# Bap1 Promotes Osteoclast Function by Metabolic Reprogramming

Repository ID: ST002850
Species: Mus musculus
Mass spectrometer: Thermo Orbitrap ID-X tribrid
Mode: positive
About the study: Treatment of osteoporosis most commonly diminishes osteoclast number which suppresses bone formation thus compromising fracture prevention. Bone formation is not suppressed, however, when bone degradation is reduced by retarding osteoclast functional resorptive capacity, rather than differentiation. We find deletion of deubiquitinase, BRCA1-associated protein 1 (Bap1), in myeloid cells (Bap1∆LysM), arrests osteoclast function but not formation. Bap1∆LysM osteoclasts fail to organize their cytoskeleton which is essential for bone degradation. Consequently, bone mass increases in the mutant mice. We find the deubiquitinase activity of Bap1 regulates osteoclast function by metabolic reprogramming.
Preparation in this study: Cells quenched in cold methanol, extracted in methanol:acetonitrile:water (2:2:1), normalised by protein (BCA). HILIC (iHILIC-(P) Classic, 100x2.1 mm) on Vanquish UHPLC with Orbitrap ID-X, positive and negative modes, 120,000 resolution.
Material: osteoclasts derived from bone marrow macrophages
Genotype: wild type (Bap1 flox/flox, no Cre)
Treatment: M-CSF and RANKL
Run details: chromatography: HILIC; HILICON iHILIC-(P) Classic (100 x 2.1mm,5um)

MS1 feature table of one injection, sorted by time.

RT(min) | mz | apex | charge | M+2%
0.89 | 930.605 | 9.7e4 | - | -
0.89 | 928.590 | 8.7e4 | 1 | -
0.89 | 546.355 | 7.9e4 | - | -
0.89 | 295.227 | 7.1e4 | - | -
0.89 | 784.512 | 6.9e4 | - | -
0.89 | 786.528 | 5.9e4 | - | -
0.89 | 900.559 | 5.9e4 | - | -
0.89 | 576.330 | 5.2e4 | - | -
0.89 | 808.512 | 4.8e4 | - | -
0.89 | 518.324 | 4.5e4 | - | -
0.89 | 760.512 | 3.8e4 | - | -
0.92 | 396.195 | 1.7e5 | - | -
0.92 | 358.234 | 1.4e5 | - | -
0.92 | 341.154 | 1.2e5 | - | -
0.92 | 429.307 | 1.1e5 | - | -
0.92 | 331.205 | 1.0e5 | - | -
0.92 | 590.382 | 9.0e4 | - | -
0.92 | 556.371 | 7.2e4 | - | -
0.92 | 364.223 | 7.0e4 | - | -
0.92 | 297.242 | 6.3e4 | - | -
0.92 | 562.350 | 5.6e4 | - | -
0.92 | 548.345 | 5.0e4 | - | -
0.92 | 91.054 | 2.2e4 | - | -
0.95 | 455.323 | 2.0e5 | - | -
0.95 | 512.344 | 1.9e5 | - | -
0.95 | 475.292 | 1.6e5 | - | -
0.95 | 445.302 | 1.5e5 | - | -
0.95 | 408.249 | 1.5e5 | - | -
0.95 | 473.279 | 1.3e5 | - | -
0.95 | 435.260 | 9.1e4 | - | -
0.95 | 348.195 | 8.8e4 | - | -
0.95 | 512.307 | 8.0e4 | - | -
0.95 | 572.299 | 6.8e4 | - | -
0.97 | 401.240 | 1.8e5 | - | -
0.97 | 562.324 | 1.8e5 | - | -
0.97 | 227.175 | 1.0e5 | - | -
0.97 | 465.271 | 9.1e4 | - | -
0.97 | 528.339 | 8.5e4 | - | -
0.97 | 583.381 | 8.4e4 | - | -
0.97 | 392.185 | 8.0e4 | - | -
0.97 | 546.329 | 6.7e4 | - | -
0.97 | 654.419 | 6.7e4 | - | -
0.97 | 479.286 | 6.7e4 | - | -
0.97 | 640.402 | 6.4e4 | - | -
0.97 | 560.309 | 4.1e4 | - | -
1.00 | 376.224 | 2.0e5 | - | -
1.00 | 334.179 | 1.8e5 | - | -
1.00 | 336.192 | 1.7e5 | - | -
1.00 | 477.272 | 1.0e5 | - | -
1.00 | 392.221 | 9.0e4 | - | -
1.03 | 540.339 | 1.9e5 | - | -
1.03 | 543.350 | 1.7e5 | - | -
1.03 | 213.160 | 1.6e5 | - | -
1.03 | 316.187 | 1.6e5 | - | -
1.03 | 91.029 | 1.5e5 | - | -
1.03 | 463.256 | 1.5e5 | - | -
1.03 | 660.372 | 1.5e5 | - | -
1.03 | 360.195 | 1.3e5 | - | -
1.03 | 437.239 | 1.2e5 | - | -
1.03 | 105.045 | 1.2e5 | - | -
1.03 | 378.204 | 1.2e5 | - | -
1.03 | 478.266 | 1.1e5 | - | -
1.06 | 144.982 | 2.0e5 | - | -
1.06 | 529.335 | 1.7e5 | - | -
1.06 | 559.345 | 1.6e5 | - | -
1.06 | 118.065 | 1.5e5 | - | -
1.06 | 683.409 | 1.5e5 | - | -
1.06 | 461.242 | 1.3e5 | - | -
1.06 | 449.207 | 1.3e5 | - | -
1.06 | 320.164 | 1.2e5 | - | -
1.06 | 541.334 | 1.1e5 | - | -
1.09 | 654.382 | 1.7e5 | - | -
1.11 | 772.621 | 2.0e5 | - | -
1.11 | 406.244 | 1.9e5 | - | -
1.11 | 84.510 | 1.9e5 | - | -
1.11 | 557.329 | 1.9e5 | - | -
1.11 | 781.593 | 1.8e5 | - | -
1.11 | 791.578 | 1.7e5 | - | -
1.11 | 86.953 | 1.6e5 | - | -
1.11 | 775.604 | 1.4e5 | - | -
1.11 | 444.245 | 1.3e5 | - | -
1.11 | 87.063 | 1.2e5 | - | -
1.11 | 494.261 | 1.2e5 | - | -
1.11 | 81.395 | 1.1e5 | - | -
1.11 | 464.250 | 8.6e4 | - | -
1.14 | 368.229 | 2.0e5 | - | -
1.14 | 321.148 | 1.6e5 | - | -
1.14 | 81.395 | 1.6e5 | - | -
1.14 | 728.523 | 1.3e5 | - | -
1.14 | 419.250 | 1.3e5 | - | -
1.14 | 281.161 | 1.3e5 | - | -
1.14 | 547.288 | 1.2e5 | - | -
1.14 | 508.303 | 1.1e5 | - | -
1.14 | 332.182 | 1.0e5 | - | -
1.14 | 716.559 | 8.9e4 | - | -
1.14 | 490.287 | 4.6e4 | - | -
1.17 | 251.185 | 1.9e5 | - | -
1.17 | 410.175 | 1.8e5 | - | -
1.17 | 223.154 | 1.8e5 | - | -
1.17 | 352.187 | 1.3e5 | - | -
1.17 | 439.266 | 1.0e5 | - | -
1.17 | 556.340 | 1.0e5 | - | -
1.20 | 267.180 | 1.8e5 | - | -
1.20 | 401.239 | 1.8e5 | - | -
1.20 | 460.382 | 1.6e5 | - | -
1.20 | 678.471 | 1.6e5 | - | -
1.20 | 676.455 | 1.5e5 | - | -
1.20 | 771.609 | 1.3e5 | - | -
1.20 | 513.304 | 1.3e5 | - | -
1.20 | 648.424 | 1.2e5 | - | -
1.20 | 729.591 | 9.5e4 | - | -
1.20 | 372.232 | 9.4e4 | - | -
1.20 | 644.362 | 9.0e4 | - | -
1.20 | 123.080 | 8.8e4 | - | -
1.22 | 596.335 | 2.0e5 | - | -
1.22 | 689.560 | 1.7e5 | - | -
1.22 | 550.351 | 1.7e5 | - | -
1.22 | 478.293 | 1.6e5 | - | -
1.22 | 594.377 | 1.4e5 | - | -
1.22 | 600.367 | 1.3e5 | - | -
1.22 | 543.314 | 1.1e5 | - | -
1.22 | 290.284 | 1.1e5 | - | -
1.22 | 190.053 | 9.8e4 | - | -
1.22 | 553.335 | 8.5e4 | - | -
1.25 | 423.224 | 1.6e5 | - | -
1.25 | 422.348 | 1.2e5 | - | -
1.25 | 484.277 | 1.2e5 | - | -
1.25 | 427.255 | 1.1e5 | - | -
1.25 | 421.211 | 9.5e4 | - | -
1.25 | 132.102 | 8.9e4 | - | -
1.25 | 703.538 | 8.8e4 | - | -
1.28 | 378.321 | 2.0e5 | - | -
1.28 | 446.261 | 2.0e5 | - | -
1.28 | 281.150 | 1.8e5 | - | -
1.28 | 253.118 | 1.6e5 | - | -
1.28 | 566.455 | 1.6e5 | - | -
1.28 | 318.166 | 1.5e5 | - | -
1.28 | 480.282 | 1.2e5 | - | -
1.28 | 487.288 | 1.2e5 | - | -
1.28 | 401.185 | 1.1e5 | - | -
1.28 | 170.118 | 1.1e5 | - | -
1.28 | 412.342 | 1.1e5 | - | -
1.28 | 326.207 | 9.7e4 | - | -
1.28 | 531.314 | 9.3e4 | - | -
1.28 | 673.528 | 8.7e4 | - | -
1.28 | 476.271 | 7.0e4 | - | -
1.28 | 460.240 | 6.5e4 | - | -
1.28 | 614.351 | 6.2e4 | - | -
1.31 | 440.250 | 2.0e5 | - | -
1.31 | 539.319 | 1.9e5 | - | -
1.31 | 146.027 | 1.7e5 | - | -
1.31 | 434.340 | 1.4e5 | - | -
1.31 | 382.197 | 1.3e5 | - | -
1.31 | 376.190 | 1.3e5 | - | -
1.31 | 201.123 | 1.2e5 | - | -
1.31 | 230.248 | 8.9e4 | - | -
1.34 | 304.133 | 1.5e5 | - | -
1.34 | 345.177 | 1.3e5 | - | -
1.34 | 559.309 | 1.2e5 | - | -
1.34 | 365.182 | 1.1e5 | - | -
1.37 | 320.181 | 1.6e5 | - | -
1.37 | 352.187 | 1.2e5 | - | -
1.39 | 551.319 | 2.1e5 | - | -
1.39 | 728.394 | 2.0e5 | - | -
1.39 | 570.325 | 1.3e5 | - | -
1.39 | 514.287 | 1.2e5 | - | -
1.39 | 334.143 | 9.4e4 | - | -
1.39 | 462.256 | 8.8e4 | - | -
1.39 | 584.341 | 8.1e4 | - | -
1.42 | 465.201 | 2.0e5 | - | -
1.42 | 369.213 | 2.0e5 | - | -
1.42 | 391.219 | 1.9e5 | - | -
1.42 | 811.467 | 1.8e5 | - | -
1.42 | 203.103 | 1.8e5 | - | -
1.42 | 503.282 | 1.7e5 | - | -
1.42 | 409.208 | 1.5e5 | - | -
1.42 | 265.122 | 1.4e5 | - | -
1.42 | 474.256 | 1.3e5 | - | -
1.42 | 229.155 | 1.2e5 | - | -
1.42 | 81.045 | 1.1e5 | - | -
1.42 | 529.299 | 9.6e4 | - | -
1.42 | 488.272 | 9.1e4 | - | -
1.42 | 324.156 | 8.9e4 | - | -
1.42 | 473.273 | 8.7e4 | - | -
1.42 | 366.169 | 8.0e4 | - | -
1.42 | 187.108 | 7.3e4 | - | -
1.45 | 515.282 | 1.7e5 | - | -
1.45 | 269.161 | 1.6e5 | - | -
1.45 | 545.293 | 1.3e5 | - | -
1.45 | 374.229 | 1.3e5 | - | -
1.45 | 598.320 | 1.1e5 | - | -
1.45 | 219.098 | 8.1e4 | - | -
1.48 | 346.091 | 2.0e5 | - | -
1.48 | 415.238 | 1.5e5 | - | -
1.48 | 466.230 | 1.4e5 | - | -
1.48 | 430.229 | 1.4e5 | - | -
1.48 | 408.212 | 1.3e5 | - | -
1.48 | 173.092 | 1.2e5 | - | -
1.48 | 395.203 | 9.9e4 | - | -
1.48 | 381.177 | 9.9e4 | - | -
1.48 | 511.288 | 9.5e4 | - | -
1.48 | 504.266 | 9.0e4 | - | -
1.48 | 176.093 | 8.8e4 | - | -
1.48 | 86.096 | 8.4e4 | - | -
1.51 | 397.219 | 2.0e5 | - | -
1.51 | 192.123 | 1.6e5 | - | -
1.51 | 247.167 | 1.4e5 | - | -
1.51 | 400.219 | 1.3e5 | - | -
1.51 | 662.315 | 1.1e5 | - | -
1.54 | 90.055 | 1.6e5 | - | -
1.56 | 122.060 | 1.1e5 | - | -
1.56 | 118.065 | 6.6e4 | - | -
1.56 | 460.269 | 6.1e4 | - | -
1.56 | 132.066 | 5.1e4 | - | -
1.56 | 312.192 | 4.9e4 | - | -
1.56 | 90.091 | 4.1e4 | - | -
1.56 | 394.197 | 2.6e4 | - | -
1.59 | 120.066 | 1.9e5 | - | -
1.59 | 102.055 | 5.8e4 | - | -
1.59 | 576.466 | 4.0e4 | - | -
1.59 | 122.081 | 3.2e4 | - | -
1.62 | 94.065 | 6.9e4 | - | -
1.65 | 122.060 | 1.0e5 | - | -
1.65 | 86.060 | 4.3e4 | - | -
1.65 | 167.082 | 3.0e4 | - | -
1.65 | 463.266 | 2.8e4 | - | -
1.68 | 144.066 | 1.2e5 | - | -
1.68 | 262.238 | 7.9e4 | - | -
1.68 | 226.180 | 3.1e4 | - | -
1.68 | 184.097 | 2.8e4 | - | -
1.68 | 197.103 | 2.7e4 | - | -
1.68 | 511.259 | 2.6e4 | - | -
1.68 | 451.219 | 2.4e4 | - | -
1.68 | 368.181 | 2.2e4 | - | -
1.68 | 233.113 | 1.6e4 | - | -
1.71 | 148.097 | 1.2e5 | - | -
1.71 | 497.272 | 6.0e4 | - | -
1.71 | 273.164 | 4.4e4 | - | -
1.71 | 272.124 | 4.1e4 | - | -
1.71 | 375.170 | 4.0e4 | - | -
1.71 | 177.087 | 3.8e4 | - | -
1.71 | 93.045 | 3.1e4 | - | -
1.71 | 533.293 | 3.0e4 | - | -
1.71 | 660.335 | 2.9e4 | - | -
1.71 | 84.044 | 2.9e4 | - | -
1.71 | 146.081 | 2.6e4 | - | -
1.71 | 448.219 | 2.6e4 | - | -
1.71 | 115.075 | 2.3e4 | - | -
1.71 | 96.044 | 1.8e4 | - | -
1.74 | 306.166 | 1.3e5 | - | -
1.74 | 235.119 | 8.4e4 | - | -
1.74 | 302.171 | 5.2e4 | - | -
1.74 | 112.076 | 2.3e4 | - | -
1.74 | 423.235 | 1.9e4 | - | -
1.74 | 374.211 | 1.9e4 | - | -
1.74 | 367.161 | 1.7e4 | - | -
1.77 | 167.093 | 7.9e4 | - | -
1.77 | 147.076 | 6.8e4 | - | -
1.77 | 429.174 | 3.5e4 | - | -
1.77 | 208.064 | 3.0e4 | - | -
1.77 | 713.383 | 2.4e4 | - | -
1.77 | 407.185 | 2.0e4 | - | -
1.77 | 341.201 | 1.8e4 | - | -
1.79 | 218.211 | 1.5e5 | - | -
1.79 | 283.129 | 9.6e4 | - | -
1.79 | 171.076 | 7.7e4 | - | -
1.79 | 361.154 | 6.0e4 | - | -
1.79 | 170.092 | 5.8e4 | - | -
1.79 | 72.081 | 5.8e4 | - | -
1.79 | 110.071 | 5.1e4 | - | -
1.79 | 278.117 | 3.0e4 | - | -
1.79 | 473.272 | 2.8e4 | - | -
1.79 | 277.159 | 2.4e4 | - | -
1.79 | 318.166 | 2.2e4 | - | -
1.79 | 99.044 | 1.8e4 | - | -
1.79 | 549.267 | 1.8e4 | - | -
1.82 | 286.310 | 1.0e5 | - | -
1.82 | 305.124 | 9.1e4 | - | -
1.82 | 138.066 | 3.8e4 | - | -
1.82 | 898.441 | 3.1e4 | - | -
1.82 | 352.154 | 2.9e4 | - | -
1.82 | 441.254 | 2.7e4 | - | -
1.82 | 114.055 | 2.4e4 | - | -
1.82 | 382.244 | 2.1e4 | - | -
1.82 | 379.165 | 2.1e4 | - | -
1.82 | 490.250 | 2.1e4 | - | -
1.82 | 453.246 | 2.0e4 | - | -
1.82 | 508.240 | 1.9e4 | - | -
1.82 | 482.235 | 1.7e4 | - | -
1.82 | 769.593 | 1.7e4 | - | -
1.82 | 486.256 | 1.6e4 | - | -
1.85 | 343.198 | 1.8e5 | 1 | -
1.85 | 475.276 | 1.5e5 | 1 | -
1.85 | 162.076 | 1.2e5 | - | -
1.85 | 173.092 | 1.2e5 | - | -
1.85 | 482.224 | 1.2e5 | 1 | -
1.85 | 309.127 | 1.1e5 | 1 | -
1.85 | 371.127 | 9.9e4 | - | -
1.85 | 356.193 | 7.5e4 | - | -
1.85 | 485.272 | 6.5e4 | - | -
1.85 | 318.185 | 4.7e4 | - | -
1.85 | 630.853 | 3.9e4 | 2 | -
1.85 | 639.367 | 3.8e4 | - | -
1.85 | 160.043 | 3.6e4 | - | -
1.85 | 336.109 | 3.6e4 | - | -
1.85 | 408.188 | 3.3e4 | - | -
1.85 | 531.277 | 3.3e4 | - | -
1.85 | 537.303 | 3.2e4 | - | -
1.85 | 131.118 | 3.2e4 | - | -
1.85 | 122.071 | 3.1e4 | - | -
1.85 | 426.169 | 2.9e4 | - | -
1.85 | 528.302 | 2.6e4 | - | -
1.85 | 574.319 | 2.4e4 | - | -
1.85 | 431.250 | 2.4e4 | - | -
1.85 | 628.330 | 2.3e4 | - | -
1.85 | 134.071 | 2.1e4 | - | -
1.85 | 427.219 | 2.1e4 | - | -
1.85 | 471.281 | 1.8e4 | - | -
1.88 | 418.230 | 1.7e5 | 1 | -
1.88 | 400.219 | 1.7e5 | 1 | -
1.88 | 329.182 | 1.7e5 | 1 | -
1.88 | 83.060 | 1.2e5 | - | -
1.88 | 830.404 | 1.2e5 | 1 | -
1.88 | 187.108 | 9.6e4 | - | -
1.88 | 437.203 | 9.1e4 | - | -
1.88 | 501.267 | 9.0e4 | 1 | -
1.88 | 571.266 | 8.8e4 | 1 | -
1.88 | 404.214 | 7.0e4 | - | -
1.88 | 700.460 | 6.8e4 | - | -
1.88 | 460.240 | 5.8e4 | - | -
1.88 | 448.240 | 5.7e4 | - | -
1.88 | 288.290 | 5.7e4 | - | -
1.88 | 759.368 | 5.4e4 | 1 | -
1.88 | 290.135 | 4.3e4 | - | -
1.88 | 461.214 | 4.2e4 | - | -
1.88 | 434.224 | 4.0e4 | - | -
1.88 | 516.278 | 3.6e4 | - | -
1.88 | 322.151 | 3.5e4 | - | -
1.88 | 235.913 | 3.2e4 | - | -
1.88 | 340.162 | 3.2e4 | - | -
1.88 | 583.308 | 3.0e4 | - | -
1.88 | 441.180 | 2.5e4 | - | -
1.88 | 560.304 | 2.2e4 | - | -
1.88 | 143.082 | 2.1e4 | - | -
1.88 | 139.075 | 1.9e4 | - | -
1.88 | 239.139 | 1.9e4 | - | -
1.88 | 155.107 | 1.9e4 | - | -
1.88 | 113.060 | 1.8e4 | - | -
1.88 | 478.250 | 1.7e4 | - | -
1.91 | 171.043 | 2.0e5 | - | -
1.91 | 154.017 | 9.8e4 | - | -
1.91 | 262.140 | 6.6e4 | - | -
1.91 | 97.076 | 5.8e4 | - | -
1.91 | 412.209 | 4.0e4 | - | -
1.91 | 160.097 | 3.0e4 | - | -
1.91 | 195.088 | 2.9e4 | - | -
1.91 | 190.053 | 2.6e4 | - | -
1.91 | 336.202 | 2.6e4 | - | -
1.91 | 324.053 | 2.6e4 | - | -
1.91 | 517.262 | 2.2e4 | - | -
1.91 | 180.077 | 2.1e4 | - | -
1.91 | 398.223 | 2.0e4 | - | -
1.91 | 111.080 | 2.0e4 | - | -
1.91 | 168.077 | 1.6e4 | - | -
1.94 | 662.314 | 1.6e5 | 1 | -
1.94 | 123.080 | 9.8e4 | - | -
1.94 | 260.186 | 9.3e4 | - | -
1.94 | 331.161 | 6.0e4 | - | -
1.94 | 341.171 | 5.3e4 | - | -
1.94 | 367.172 | 3.8e4 | - | -
1.94 | 543.277 | 2.9e4 | - | -
1.94 | 350.734 | 2.5e4 | - | -
1.94 | 111.067 | 2.3e4 | - | -
1.94 | 355.122 | 2.2e4 | - | -
1.94 | 401.185 | 2.2e4 | - | -
1.94 | 159.076 | 2.0e4 | - | -
1.94 | 548.247 | 1.9e4 | - | -
1.94 | 554.293 | 1.8e4 | - | -
1.94 | 546.288 | 1.7e4 | - | -
1.94 | 360.196 | 1.5e4 | - | -
1.97 | 374.203 | 1.6e5 | - | -
1.97 | 298.347 | 1.2e5 | 1 | -
1.97 | 146.980 | 1.1e5 | - | -
1.97 | 315.166 | 9.2e4 | - | -
1.97 | 598.320 | 8.6e4 | - | -
1.97 | 681.335 | 8.5e4 | 1 | -
1.97 | 134.081 | 6.0e4 | - | -
1.97 | 445.241 | 5.3e4 | - | -
1.97 | 487.251 | 4.9e4 | - | -
1.97 | 581.353 | 4.9e4 | - | -
1.97 | 602.315 | 4.8e4 | - | -
1.97 | 389.203 | 4.7e4 | - | -
1.97 | 363.187 | 4.3e4 | - | -
1.97 | 457.241 | 4.0e4 | - | -
1.97 | 400.157 | 3.7e4 | - | -
1.97 | 334.143 | 3.7e4 | - | -
1.97 | 201.087 | 3.7e4 | - | -
1.97 | 166.053 | 3.4e4 | - | -
1.97 | 432.188 | 3.4e4 | - | -
1.97 | 219.098 | 3.1e4 | - | -
